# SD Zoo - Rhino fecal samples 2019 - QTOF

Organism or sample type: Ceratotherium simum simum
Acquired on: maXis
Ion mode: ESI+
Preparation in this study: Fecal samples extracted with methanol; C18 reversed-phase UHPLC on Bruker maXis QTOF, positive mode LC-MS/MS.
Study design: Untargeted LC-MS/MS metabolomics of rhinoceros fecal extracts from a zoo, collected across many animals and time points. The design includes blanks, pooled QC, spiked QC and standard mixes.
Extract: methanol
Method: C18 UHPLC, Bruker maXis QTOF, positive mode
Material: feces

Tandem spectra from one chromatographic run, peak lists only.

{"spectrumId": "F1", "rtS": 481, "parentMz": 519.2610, "peakList": [[519.2608,999],[517.3795,32],[493.2592,27],[365.1756,30],[363.1682,123],[307.1122,68],[291.2337,22],[277.1401,23],[165.0514,20],[123.0391,30],[85.0285,21]]}

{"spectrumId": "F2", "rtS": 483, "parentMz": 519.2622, "peakList": [[519.2599,999],[517.3783,53],[494.2592,44],[493.2551,42],[463.2602,32],[462.2449,109],[449.2616,48],[433.2057,34],[364.1727,29],[363.1694,69],[307.1096,99],[295.1483,36],[251.0396,38],[193.0812,36]]}

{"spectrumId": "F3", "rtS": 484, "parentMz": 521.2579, "peakList": [[521.2554,860],[519.2632,999],[237.1104,43],[209.0785,48]]}

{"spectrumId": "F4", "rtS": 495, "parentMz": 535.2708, "peakList": [[535.2700,999],[532.4030,23],[520.2389,29],[507.2797,28],[497.2770,23],[477.2558,54],[476.2577,43],[463.2866,31],[448.2642,22],[364.1819,20],[281.1460,23],[251.0831,21],[235.1313,20],[223.0927,20],[193.0864,30],[181.0844,30],[123.0419,25]]}

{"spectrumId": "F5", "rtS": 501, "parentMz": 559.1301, "peakList": [[559.1326,999],[311.1489,76],[307.1512,56],[301.2071,92],[295.1573,60],[281.1354,44],[255.1209,51],[253.1051,42],[237.1114,83],[235.1276,37],[227.0873,39],[223.0915,55],[221.1110,38],[209.0778,43],[197.0782,112],[195.0995,123],[193.0848,63],[152.0794,43],[133.1021,37],[123.0419,73],[90.9796,43]]}

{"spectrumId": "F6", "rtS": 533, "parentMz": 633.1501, "peakList": [[633.1494,999],[631.4398,92],[631.3799,45],[631.3348,52],[349.1600,43],[329.2443,69],[329.1648,68],[307.1487,53],[295.1537,58],[271.1148,56],[251.0926,43],[237.1075,59],[224.0991,43],[223.0909,47],[211.0944,56],[197.0784,75],[193.0835,45],[181.0851,84],[179.1068,48],[137.0567,49],[125.0196,43],[123.0413,103]]}

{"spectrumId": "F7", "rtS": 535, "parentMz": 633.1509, "peakList": [[633.1507,999],[631.4553,39],[357.0681,32],[329.1509,45],[300.0633,38],[295.1477,31],[267.1227,42],[265.1041,34],[251.1265,39],[237.1056,44],[209.1254,33],[197.0814,63],[195.1017,53],[193.0867,42],[184.8879,46],[181.0776,56],[137.0560,32],[123.0408,72]]}

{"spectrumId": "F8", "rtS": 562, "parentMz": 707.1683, "peakList": [[707.1680,999],[705.4432,31],[705.3647,33],[703.5715,23],[425.2167,26],[381.1847,23],[356.0768,37],[353.1983,30],[329.1548,37],[323.1480,33],[295.1482,27],[293.1517,26],[283.1125,26],[267.1230,27],[251.1241,26],[237.1074,43],[223.0672,24],[197.0772,29],[195.0981,27],[193.0857,30],[137.0556,24],[123.0421,73]]}

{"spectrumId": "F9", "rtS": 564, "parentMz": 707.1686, "peakList": [[707.1677,999],[432.0940,20],[361.0279,26],[357.0711,29],[356.0653,23],[355.0723,21],[351.1716,18],[323.1423,17],[300.0642,17],[299.0607,31],[283.1176,17],[271.1151,15],[251.1254,16],[237.1122,28],[224.0617,19],[207.1330,14],[197.0751,23],[195.0994,19],[193.0837,30],[181.0839,21],[137.0573,18],[123.0415,40]]}

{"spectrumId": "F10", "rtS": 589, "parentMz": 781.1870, "peakList": [[781.1885,999],[429.0858,27],[381.1846,28],[365.1985,34],[361.0338,36],[359.0280,37],[357.0683,33],[355.0672,71],[351.1728,31],[311.1480,28],[295.1504,31],[285.0068,27],[271.1138,39],[255.1216,39],[253.1038,31],[237.1110,66],[209.0746,50],[197.0786,34],[195.0985,28],[193.0802,49],[137.0576,58],[123.0405,68]]}

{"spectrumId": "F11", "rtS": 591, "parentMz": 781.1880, "peakList": [[781.1863,999],[443.2254,39],[441.2069,41],[385.1808,43],[381.1940,51],[369.1896,55],[357.1518,32],[357.0686,32],[356.0715,47],[351.1817,36],[329.1524,37],[311.1436,32],[295.1521,45],[281.0529,32],[251.1297,31],[237.1126,35],[223.0616,28],[209.0874,29],[195.1006,37],[181.0799,39],[137.0552,40],[123.0416,65]]}

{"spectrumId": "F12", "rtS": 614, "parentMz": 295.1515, "peakList": [[295.1515,137],[293.1729,67],[293.1371,150],[238.1152,102],[237.1083,999],[235.1297,85],[235.0930,346],[205.0842,49],[195.0972,221],[181.0843,97],[180.0747,115],[179.0674,904],[165.0946,43],[158.1923,65],[123.0407,225],[121.0600,41]]}

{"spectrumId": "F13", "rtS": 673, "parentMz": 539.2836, "peakList": [[539.2799,48],[537.5351,41],[537.2987,53],[537.2592,68],[311.1430,51],[309.1676,47],[299.3036,174],[295.1492,55],[283.2822,226],[282.2799,999],[281.2962,125],[281.1346,40],[251.1251,47],[237.1086,149],[235.1261,63],[223.0940,50],[221.1126,42],[209.0777,61],[195.0989,64],[193.0829,52],[181.0830,67],[123.0409,76]]}

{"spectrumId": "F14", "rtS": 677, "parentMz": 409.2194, "peakList": [[409.2156,474],[407.2371,205],[407.2050,310],[351.1777,484],[349.1967,162],[349.1657,134],[295.1501,212],[293.1356,135],[253.1412,140],[251.1240,122],[238.1133,125],[237.1102,999],[223.0950,343],[209.0773,188],[205.0465,145],[195.0991,267],[193.0851,191],[181.0836,238],[179.1027,223],[179.0682,564],[177.0898,381],[123.0399,265]]}

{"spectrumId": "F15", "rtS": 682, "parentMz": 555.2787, "peakList": [[553.2930,490],[552.6350,414],[325.1600,354],[309.1669,299],[295.1506,732],[295.1189,370],[255.1188,361],[253.1014,288],[251.1232,633],[237.1082,946],[235.1309,324],[226.9495,359],[223.0921,348],[209.0795,331],[197.0773,352],[195.0985,389],[193.0838,371],[181.0823,707],[179.0690,338],[158.9650,344],[137.0572,438],[123.0419,999]]}

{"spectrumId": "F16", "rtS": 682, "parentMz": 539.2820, "peakList": [[539.2781,72],[537.3411,52],[537.2953,57],[537.2610,68],[300.3091,48],[299.3070,181],[295.1492,110],[293.1367,65],[283.2815,155],[282.2794,999],[281.2953,167],[251.1200,54],[237.1112,166],[235.1301,44],[223.0950,71],[209.0786,109],[197.0782,57],[195.0982,126],[193.0844,91],[181.0830,80],[123.0418,120]]}

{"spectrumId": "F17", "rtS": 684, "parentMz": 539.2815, "peakList": [[539.2784,89],[537.3095,63],[537.2606,83],[299.3073,210],[295.1527,98],[293.1353,80],[283.2813,218],[282.2800,999],[281.2968,128],[277.1419,71],[267.1204,75],[237.1097,218],[235.1296,78],[223.0950,80],[209.0796,66],[197.0767,90],[195.0994,89],[193.0837,77],[181.0850,102],[177.0883,67],[137.0596,62],[123.0410,144]]}

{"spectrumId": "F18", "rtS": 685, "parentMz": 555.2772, "peakList": [[555.2855,280],[553.2811,293],[552.6363,419],[323.1477,204],[309.1674,315],[307.1501,254],[295.1512,522],[293.1686,239],[293.1368,225],[267.1187,212],[253.1023,219],[237.1094,999],[235.1275,306],[223.0939,360],[211.0918,216],[209.0772,340],[197.0777,344],[195.0986,399],[193.0806,316],[191.0681,236],[181.0830,489],[123.0411,573]]}

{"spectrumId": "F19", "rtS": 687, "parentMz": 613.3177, "peakList": [[611.3370,416],[367.1714,404],[351.1768,578],[337.1568,425],[323.1481,579],[311.1457,999],[309.1623,459],[295.1485,706],[255.1188,438],[253.1060,540],[251.1248,570],[237.1103,593],[235.1322,581],[223.0932,684],[211.0937,520],[209.0809,622],[197.0790,719],[195.0978,520],[181.0840,794],[179.0681,507],[137.0569,922],[123.0408,906]]}

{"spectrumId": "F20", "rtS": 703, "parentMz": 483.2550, "peakList": [[483.2520,318],[481.2687,340],[351.1791,155],[309.1664,201],[295.1536,479],[293.1770,155],[293.1353,256],[267.1194,191],[251.1248,307],[237.1089,999],[235.1297,272],[223.0935,208],[209.0782,258],[197.0788,293],[195.0982,380],[193.0827,401],[181.0834,525],[179.0650,226],[177.0885,205],[165.0516,179],[137.0571,191],[123.0416,519]]}

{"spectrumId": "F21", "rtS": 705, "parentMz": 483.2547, "peakList": [[483.2615,230],[481.2578,370],[351.1782,237],[311.1473,143],[295.1514,520],[267.1200,160],[255.1188,148],[251.1255,324],[239.0904,171],[238.1139,197],[237.1090,999],[235.1302,361],[223.0924,231],[221.1124,272],[197.0774,256],[195.0963,468],[181.0840,349],[179.1038,192],[179.0684,470],[177.0882,155],[137.0580,201],[123.0413,701]]}

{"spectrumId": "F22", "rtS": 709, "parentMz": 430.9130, "peakList": [[429.3134,90],[429.2760,95],[428.3080,64],[375.2141,74],[373.1931,77],[361.1306,95],[297.1296,85],[295.1538,95],[295.1143,222],[226.9506,440],[224.0975,62],[223.0944,60],[209.0779,138],[197.0753,104],[195.0969,121],[193.0829,146],[175.0345,81],[158.9634,999],[156.9874,135],[132.9857,79],[123.0405,140],[90.9770,710]]}

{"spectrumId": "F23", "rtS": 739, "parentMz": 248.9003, "peakList": [[215.9021,55],[198.9293,73],[197.8941,53],[196.9303,57],[192.9127,82],[190.8706,93],[188.9062,65],[179.8790,113],[174.9032,55],[172.8605,74],[165.1131,185],[148.0867,284],[128.8718,111],[127.8882,88],[125.0877,176],[124.0860,999],[109.0630,53],[84.9603,157]]}
